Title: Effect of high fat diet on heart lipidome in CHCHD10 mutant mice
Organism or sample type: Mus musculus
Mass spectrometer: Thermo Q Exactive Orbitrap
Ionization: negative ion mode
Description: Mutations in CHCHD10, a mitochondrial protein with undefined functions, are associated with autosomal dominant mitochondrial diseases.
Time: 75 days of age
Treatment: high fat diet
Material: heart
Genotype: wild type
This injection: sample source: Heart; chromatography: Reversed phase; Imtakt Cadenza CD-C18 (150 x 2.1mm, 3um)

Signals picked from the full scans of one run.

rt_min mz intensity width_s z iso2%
18.35 701.5118 2.4e5 7 - -
18.35 207.1395 5.7e4 8 - -
18.37 553.4954 4.6e5 8 - -
18.37 1385.1318 3.8e5 5 1 -
18.37 1165.9900 1.1e5 6 - -
18.37 528.5266 1.0e5 7 - -
18.39 853.9571 3.3e5 7 - -
18.39 938.5534 3.2e5 9 - -
18.39 984.5504 3.1e5 7 1 -
18.39 1584.1341 3.0e5 7 - -
18.39 213.7761 2.2e5 6 - -
18.39 214.1524 9.8e4 9 - -
18.40 897.5973 3.0e5 9 - -
18.44 840.6037 3.5e5 9 - -
18.44 870.5779 3.0e5 9 - -
18.44 853.9186 2.9e5 7 - -
18.44 205.4101 2.3e5 5 - -
18.44 738.5093 1.2e5 8 - -
18.46 948.5942 4.7e5 9 1 -
18.48 728.5244 4.8e5 10 1 -
18.48 886.5540 2.7e5 5 - -
18.48 283.2639 1.2e5 13 - -
18.48 591.5236 1.0e5 7 - -
18.50 1521.1389 4.9e5 8 1 68
18.50 827.6294 3.5e5 13 - -
18.50 1540.0714 2.8e5 8 - -
18.52 874.5013 4.1e5 9 1 -
18.52 1542.0828 3.8e5 9 - -
18.52 888.5151 3.3e5 11 - -
18.52 791.1451 3.3e5 7 - -
18.52 890.4671 3.2e5 5 - -
18.52 1558.0886 3.1e5 7 1 -
18.52 887.5627 2.8e5 9 - -
18.52 1366.9769 2.6e5 26 - -
18.52 850.5605 2.2e5 19 - -
18.52 634.8818 1.2e5 11 - -
18.52 473.2824 8.6e4 13 - -
18.54 920.4973 4.1e5 10 1 -
18.54 977.6248 3.0e5 9 - -
18.54 977.4715 2.9e5 9 - -
